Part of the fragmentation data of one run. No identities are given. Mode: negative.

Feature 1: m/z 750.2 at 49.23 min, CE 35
- 335.4 : 171
- 531.0 : 392
- 558.2 : 743
- 592.2 : 193
- 650.4 : 109
- 665.7 : 106
- 685.9 : 312
- 700.7 : 451
- 701.9 : 142
- 703.5 : 243
- 727.4 : 179
- 731.2 : 1000
- 732.4 : 190
- 741.6 : 234

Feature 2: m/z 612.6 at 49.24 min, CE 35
- 399.1 : 62
- 494.0 : 100
- 512.3 : 57
- 537.5 : 97
- 540.7 : 135
- 541.7 : 61
- 563.0 : 93
- 566.3 : 620
- 567.2 : 142
- 568.6 : 140
- 584.0 : 85
- 587.6 : 128
- 594.1 : 196
- 594.9 : 1000

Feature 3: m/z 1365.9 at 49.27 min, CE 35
- 1206.2 : 1000

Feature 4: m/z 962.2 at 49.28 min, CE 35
- 683.7 : 350
- 701.5 : 276
- 728.5 : 368
- 884.6 : 121
- 916.8 : 482
- 929.6 : 811
- 932.3 : 1000
- 938.4 : 298
- 941.5 : 559
- 945.3 : 96

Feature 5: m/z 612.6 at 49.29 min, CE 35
- 292.1 : 547
- 388.6 : 236
- 391.2 : 208
- 465.4 : 318
- 467.3 : 212
- 533.1 : 209
- 550.0 : 217
- 566.2 : 201
- 567.1 : 1000
- 569.5 : 239
- 583.9 : 394
- 594.2 : 812
- 594.9 : 559
- 610.9 : 292

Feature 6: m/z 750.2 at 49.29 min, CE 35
- 346.3 : 427
- 422.2 : 181
- 625.1 : 238
- 701.9 : 162
- 704.0 : 1000
- 711.9 : 461
- 713.9 : 409
- 723.8 : 297
- 727.3 : 352
- 728.8 : 433
- 731.9 : 682
- 749.9 : 603

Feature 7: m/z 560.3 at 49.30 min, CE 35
- 264.2 : 127
- 474.3 : 188
- 492.3 : 160
- 498.0 : 132
- 513.9 : 1000
- 514.9 : 287
- 524.4 : 466
- 525.2 : 141
- 530.0 : 377
- 531.8 : 100
- 541.5 : 436
- 542.9 : 659
- 551.5 : 427
- 560.7 : 245

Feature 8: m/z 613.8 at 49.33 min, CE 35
- 219.0 : 348
- 508.4 : 287
- 512.1 : 602
- 537.5 : 420
- 553.8 : 711
- 567.1 : 809
- 568.4 : 518
- 570.8 : 579
- 572.0 : 315
- 592.3 : 756
- 595.5 : 1000
- 597.2 : 272
- 605.0 : 268
- 611.1 : 353

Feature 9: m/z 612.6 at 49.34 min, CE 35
- 265.4 : 119
- 342.1 : 111
- 436.3 : 62
- 460.0 : 60
- 470.7 : 132
- 510.4 : 257
- 520.6 : 69
- 562.4 : 143
- 566.4 : 220
- 567.3 : 87
- 569.3 : 70
- 581.1 : 72
- 584.2 : 73
- 593.8 : 1000

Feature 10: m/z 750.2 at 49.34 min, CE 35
- 617.9 : 764
- 661.9 : 296
- 672.7 : 352
- 674.6 : 222
- 679.7 : 199
- 683.0 : 343
- 686.1 : 253
- 689.1 : 627
- 704.1 : 334
- 709.6 : 788
- 722.6 : 260
- 727.3 : 417
- 732.0 : 1000
- 750.6 : 399

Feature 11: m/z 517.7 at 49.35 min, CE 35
- 241.2 : 271
- 263.1 : 230
- 296.3 : 140
- 372.0 : 367
- 420.1 : 173
- 447.6 : 156
- 457.1 : 255
- 471.0 : 249
- 471.9 : 789
- 473.1 : 148
- 487.0 : 298
- 493.0 : 537
- 499.8 : 1000
- 517.8 : 133

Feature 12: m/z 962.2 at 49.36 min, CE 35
- 869.0 : 667
- 898.0 : 288
- 906.1 : 347
- 915.9 : 901
- 918.8 : 408
- 921.5 : 684
- 922.2 : 1000
- 924.6 : 316
- 943.2 : 483

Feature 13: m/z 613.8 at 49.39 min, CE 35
- 271.1 : 223
- 301.2 : 378
- 454.3 : 639
- 481.7 : 152
- 483.4 : 331
- 517.0 : 170
- 524.8 : 433
- 540.7 : 523
- 567.1 : 492
- 568.0 : 317
- 569.5 : 161
- 595.7 : 241
- 603.7 : 1000
- 604.4 : 458

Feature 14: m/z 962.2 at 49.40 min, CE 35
- 694.9 : 591
- 788.5 : 569
- 889.9 : 416
- 915.3 : 664
- 939.9 : 1000

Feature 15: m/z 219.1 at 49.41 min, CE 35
- 175.0 : 116
- 183.0 : 26
- 201.1 : 1000
- 201.9 : 21
- 203.1 : 31

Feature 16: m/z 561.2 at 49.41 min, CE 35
- 299.4 : 104
- 412.6 : 119
- 465.0 : 196
- 476.2 : 164
- 486.8 : 234
- 514.8 : 1000
- 516.9 : 296
- 517.9 : 115
- 526.2 : 110
- 537.9 : 245
- 543.0 : 879
- 543.6 : 270
- 551.9 : 214
- 560.8 : 240

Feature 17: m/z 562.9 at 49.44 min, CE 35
- 307.2 : 114
- 386.9 : 114
- 453.9 : 131
- 473.3 : 171
- 488.8 : 164
- 499.0 : 132
- 501.6 : 428
- 516.8 : 790
- 519.2 : 233
- 533.2 : 161
- 534.7 : 167
- 544.9 : 1000
- 547.8 : 137
- 553.9 : 130

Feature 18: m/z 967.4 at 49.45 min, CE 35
- 581.9 : 396
- 805.9 : 627
- 807.1 : 1000
- 893.5 : 298
- 921.5 : 163
- 938.5 : 574
- 944.9 : 322
- 949.0 : 212
- 967.3 : 561

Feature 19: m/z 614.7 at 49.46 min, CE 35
- 517.9 : 526
- 524.9 : 481
- 542.3 : 270
- 554.4 : 426
- 559.9 : 343
- 568.1 : 530
- 569.1 : 428
- 570.6 : 672
- 571.3 : 303
- 579.0 : 304
- 584.5 : 1000
- 591.7 : 409
- 593.3 : 432
- 596.2 : 519

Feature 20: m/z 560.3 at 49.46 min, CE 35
- 359.2 : 695
- 424.2 : 495
- 463.9 : 681
- 465.7 : 291
- 478.1 : 314
- 486.5 : 485
- 488.9 : 434
- 492.8 : 507
- 514.7 : 490
- 525.8 : 1000
- 531.9 : 574
- 540.7 : 585
- 542.2 : 814
- 551.7 : 958

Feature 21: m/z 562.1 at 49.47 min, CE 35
- 210.2 : 259
- 430.0 : 290
- 430.6 : 106
- 459.2 : 134
- 471.2 : 182
- 494.3 : 152
- 499.0 : 347
- 500.1 : 472
- 502.3 : 152
- 515.9 : 733
- 518.9 : 371
- 539.6 : 841
- 544.0 : 1000
- 559.5 : 277

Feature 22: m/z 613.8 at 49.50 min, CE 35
- 291.3 : 195
- 364.3 : 208
- 455.2 : 182
- 552.5 : 504
- 556.4 : 375
- 559.0 : 239
- 568.2 : 195
- 569.0 : 595
- 574.2 : 150
- 576.3 : 525
- 589.3 : 160
- 595.3 : 1000
- 596.3 : 308
- 605.8 : 179

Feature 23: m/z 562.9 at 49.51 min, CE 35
- 311.3 : 257
- 351.1 : 250
- 385.2 : 155
- 418.4 : 111
- 460.9 : 348
- 471.2 : 156
- 498.8 : 349
- 505.2 : 150
- 517.2 : 689
- 518.7 : 161
- 530.7 : 255
- 544.6 : 219
- 545.2 : 225
- 553.6 : 1000

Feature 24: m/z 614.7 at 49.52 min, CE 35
- 270.0 : 282
- 443.5 : 287
- 459.9 : 174
- 532.5 : 227
- 552.8 : 206
- 554.1 : 514
- 568.3 : 378
- 569.3 : 554
- 577.9 : 299
- 579.0 : 169
- 589.9 : 262
- 597.0 : 172
- 605.7 : 426
- 614.9 : 1000

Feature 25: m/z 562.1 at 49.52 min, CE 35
- 235.9 : 44
- 410.8 : 67
- 422.3 : 34
- 433.1 : 161
- 495.1 : 93
- 499.4 : 199
- 515.9 : 345
- 516.5 : 163
- 517.1 : 51
- 518.1 : 158
- 518.9 : 63
- 524.2 : 95
- 544.0 : 1000
- 560.0 : 129

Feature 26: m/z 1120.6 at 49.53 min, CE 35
- 903.9 : 400
- 917.7 : 1000
- 965.8 : 374
- 1120.3 : 330

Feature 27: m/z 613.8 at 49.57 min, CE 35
- 398.0 : 684
- 482.0 : 274
- 489.5 : 686
- 518.0 : 562
- 544.6 : 461
- 568.7 : 485
- 570.1 : 742
- 591.9 : 1000
- 592.8 : 738
- 595.6 : 561
- 597.2 : 771
- 597.9 : 402
- 604.7 : 369
- 613.7 : 511

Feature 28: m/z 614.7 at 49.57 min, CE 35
- 353.7 : 190
- 491.2 : 124
- 518.3 : 108
- 527.4 : 96
- 529.2 : 101
- 564.2 : 316
- 566.9 : 119
- 568.2 : 608
- 569.0 : 524
- 591.3 : 892
- 596.4 : 976
- 597.1 : 498
- 599.9 : 106
- 605.9 : 1000

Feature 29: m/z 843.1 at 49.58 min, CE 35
- 404.3 : 494
- 655.3 : 315
- 697.3 : 169
- 769.4 : 947
- 779.2 : 201
- 788.9 : 560
- 796.7 : 856
- 797.6 : 626
- 798.9 : 920
- 806.4 : 494
- 810.8 : 876
- 824.5 : 1000
- 832.0 : 496

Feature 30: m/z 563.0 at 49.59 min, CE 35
- 396.0 : 964
- 427.2 : 405
- 457.1 : 463
- 501.9 : 453
- 503.7 : 362
- 516.1 : 1000
- 516.8 : 387
- 518.8 : 461
- 526.3 : 757
- 534.8 : 369
- 544.2 : 441
- 544.9 : 481
- 553.1 : 597
- 562.7 : 720

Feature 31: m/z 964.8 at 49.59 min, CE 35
- 872.3 : 675
- 918.7 : 905
- 922.6 : 1000

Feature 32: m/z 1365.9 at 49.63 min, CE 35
- 1347.4 : 1000

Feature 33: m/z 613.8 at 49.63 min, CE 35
- 194.9 : 472
- 259.9 : 667
- 449.6 : 934
- 450.5 : 845
- 542.5 : 603
- 568.0 : 961
- 574.9 : 366
- 577.4 : 744
- 578.2 : 618
- 581.0 : 666
- 594.9 : 848
- 595.9 : 521
- 597.0 : 1000
- 605.3 : 253

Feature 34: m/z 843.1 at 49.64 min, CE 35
- 452.3 : 1000
- 627.2 : 306
- 699.7 : 161
- 712.7 : 218
- 758.7 : 614
- 763.6 : 416
- 778.7 : 133
- 784.5 : 234
- 788.0 : 582
- 789.6 : 232
- 823.5 : 535
- 825.4 : 388
- 827.0 : 508

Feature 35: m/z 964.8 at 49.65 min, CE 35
- 659.4 : 316
- 801.1 : 657
- 870.9 : 289
- 896.8 : 488
- 918.4 : 407
- 921.3 : 188
- 946.6 : 389
- 947.2 : 1000
- 965.1 : 203

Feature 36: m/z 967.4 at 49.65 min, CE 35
- 703.9 : 115
- 723.5 : 141
- 806.4 : 264
- 873.5 : 150
- 890.6 : 92
- 899.6 : 269
- 902.9 : 284
- 903.8 : 332
- 931.0 : 1000
- 931.6 : 157
- 939.9 : 684
- 949.2 : 874
- 958.2 : 251

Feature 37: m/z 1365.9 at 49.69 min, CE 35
- 1206.3 : 1000
- 1345.6 : 451

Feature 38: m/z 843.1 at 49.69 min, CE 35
- 560.3 : 630
- 598.3 : 235
- 689.9 : 248
- 704.3 : 229
- 710.0 : 248
- 730.0 : 575
- 735.1 : 582
- 774.6 : 975
- 787.8 : 459
- 798.4 : 277
- 806.7 : 1000
- 827.9 : 486

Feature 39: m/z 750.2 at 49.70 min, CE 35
- 455.3 : 112
- 487.6 : 343
- 556.3 : 171
- 596.5 : 217
- 651.4 : 215
- 652.6 : 395
- 659.5 : 314
- 689.0 : 334
- 690.0 : 987
- 693.8 : 989
- 703.9 : 940
- 728.6 : 502
- 731.7 : 1000
- 733.2 : 252

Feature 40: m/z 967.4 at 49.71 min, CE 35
- 807.2 : 689
- 809.2 : 523
- 810.9 : 254
- 865.7 : 500
- 873.9 : 944
- 877.4 : 198
- 879.2 : 240
- 937.2 : 1000
- 948.8 : 589
- 949.4 : 301

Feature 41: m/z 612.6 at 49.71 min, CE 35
- 457.0 : 625
- 465.6 : 429
- 489.0 : 436
- 517.9 : 604
- 531.5 : 714
- 538.7 : 456
- 563.0 : 474
- 566.1 : 1000
- 566.9 : 715
- 568.8 : 718
- 589.2 : 406
- 593.5 : 764
- 594.4 : 728
- 595.1 : 449

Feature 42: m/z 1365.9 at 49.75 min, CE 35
- 1205.6 : 1000
- 1206.3 : 956

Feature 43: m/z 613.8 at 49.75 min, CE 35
- 421.4 : 140
- 455.5 : 623
- 499.4 : 296
- 518.0 : 286
- 541.4 : 187
- 551.5 : 311
- 568.2 : 290
- 576.2 : 544
- 577.1 : 419
- 580.1 : 164
- 581.2 : 1000
- 594.1 : 300
- 596.0 : 573
- 596.8 : 424

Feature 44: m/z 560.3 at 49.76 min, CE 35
- 319.3 : 239
- 367.1 : 355
- 392.4 : 390
- 429.0 : 254
- 487.9 : 366
- 492.2 : 643
- 510.4 : 397
- 514.5 : 607
- 516.2 : 444
- 516.9 : 711
- 542.5 : 381
- 544.9 : 709
- 550.9 : 1000
- 560.6 : 848

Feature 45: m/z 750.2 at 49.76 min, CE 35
- 565.9 : 101
- 658.1 : 326
- 688.1 : 329
- 704.4 : 248
- 705.3 : 695
- 706.7 : 1000
- 723.0 : 512
- 727.0 : 250
- 727.9 : 714
- 731.6 : 604
- 735.9 : 576
- 741.0 : 986

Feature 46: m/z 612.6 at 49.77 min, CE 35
- 360.0 : 401
- 397.3 : 518
- 406.4 : 413
- 516.2 : 787
- 524.1 : 838
- 529.0 : 590
- 549.0 : 546
- 559.2 : 662
- 566.2 : 502
- 576.3 : 620
- 584.9 : 506
- 594.2 : 447
- 595.5 : 423
- 602.6 : 1000

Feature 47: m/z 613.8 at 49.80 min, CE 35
- 333.5 : 149
- 385.3 : 330
- 516.0 : 212
- 521.8 : 204
- 529.0 : 357
- 539.8 : 190
- 541.1 : 204
- 561.1 : 155
- 567.9 : 544
- 569.6 : 262
- 570.9 : 155
- 577.6 : 145
- 590.6 : 562
- 595.7 : 1000

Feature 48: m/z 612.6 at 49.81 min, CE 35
- 499.0 : 408
- 500.1 : 422
- 515.7 : 332
- 517.9 : 323
- 523.7 : 214
- 545.1 : 243
- 554.0 : 273
- 567.0 : 750
- 584.7 : 750
- 589.2 : 1000
- 593.2 : 769
- 594.6 : 643
- 595.2 : 404
- 598.7 : 404

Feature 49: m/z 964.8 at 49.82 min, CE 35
- 776.0 : 1000
- 816.8 : 490
- 885.5 : 98
- 918.2 : 136
- 919.3 : 508
- 921.1 : 296
- 937.6 : 694
- 946.4 : 611

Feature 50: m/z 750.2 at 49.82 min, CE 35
- 603.9 : 220
- 620.1 : 97
- 622.1 : 260
- 646.1 : 120
- 701.1 : 339
- 703.9 : 543
- 711.9 : 408
- 732.3 : 898
- 735.8 : 226
- 741.4 : 1000
- 742.1 : 650
- 743.3 : 892

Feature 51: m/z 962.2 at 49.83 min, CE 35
- 731.2 : 239
- 867.7 : 360
- 888.6 : 1000
- 906.7 : 296

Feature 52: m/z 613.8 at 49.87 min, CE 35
- 269.1 : 165
- 309.1 : 494
- 337.3 : 110
- 354.8 : 149
- 517.1 : 1000
- 525.4 : 161
- 551.8 : 427
- 567.0 : 141
- 569.8 : 312
- 585.3 : 214
- 595.1 : 747
- 596.2 : 750
- 597.0 : 190
- 604.2 : 667

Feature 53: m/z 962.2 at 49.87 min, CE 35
- 667.4 : 103
- 899.5 : 94
- 911.6 : 570
- 920.3 : 398
- 933.4 : 242
- 943.7 : 1000

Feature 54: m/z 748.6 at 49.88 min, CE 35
- 447.8 : 515
- 577.1 : 256
- 657.1 : 523
- 659.9 : 223
- 662.6 : 303
- 702.7 : 296
- 705.1 : 308
- 707.0 : 425
- 715.9 : 365
- 729.8 : 1000
- 730.8 : 800
- 732.4 : 508
- 739.2 : 867
- 746.8 : 893

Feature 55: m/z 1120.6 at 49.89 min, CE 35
- 1017.4 : 338
- 1088.7 : 408
- 1093.5 : 149
- 1102.6 : 1000

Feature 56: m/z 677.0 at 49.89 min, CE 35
- 520.9 : 229
- 563.4 : 687
- 567.2 : 636
- 586.0 : 567
- 587.4 : 527
- 608.9 : 234
- 613.0 : 200
- 614.8 : 728
- 630.9 : 736
- 632.5 : 331
- 633.2 : 1000
- 641.6 : 226
- 645.2 : 191
- 659.1 : 240

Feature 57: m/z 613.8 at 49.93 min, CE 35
- 264.9 : 111
- 455.6 : 176
- 528.3 : 157
- 529.0 : 303
- 540.6 : 115
- 542.0 : 164
- 558.9 : 128
- 567.3 : 152
- 568.9 : 457
- 570.2 : 403
- 577.6 : 280
- 591.5 : 431
- 596.1 : 1000
- 604.8 : 352

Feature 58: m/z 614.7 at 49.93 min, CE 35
- 416.0 : 283
- 449.5 : 285
- 485.8 : 205
- 523.1 : 246
- 539.2 : 193
- 557.5 : 395
- 568.0 : 395
- 569.7 : 385
- 571.2 : 176
- 585.2 : 336
- 586.1 : 221
- 596.3 : 1000
- 606.7 : 389
- 614.8 : 526

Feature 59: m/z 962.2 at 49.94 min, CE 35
- 616.6 : 459
- 688.3 : 690
- 826.1 : 385
- 859.9 : 873
- 860.7 : 1000
- 887.8 : 899
- 907.7 : 376
- 918.0 : 226
- 926.0 : 505
- 942.0 : 934
- 942.8 : 461
- 943.8 : 402
- 944.4 : 328

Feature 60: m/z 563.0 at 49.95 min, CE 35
- 370.3 : 194
- 405.0 : 228
- 414.7 : 383
- 443.9 : 180
- 497.9 : 329
- 505.0 : 259
- 516.9 : 1000
- 518.7 : 535
- 519.4 : 247
- 520.2 : 180
- 522.8 : 195
- 540.0 : 555
- 544.8 : 932
- 555.1 : 194

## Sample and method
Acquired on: LTQ-FT (Thermo Fisher Scientific)
Sample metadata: a blank or control run
Data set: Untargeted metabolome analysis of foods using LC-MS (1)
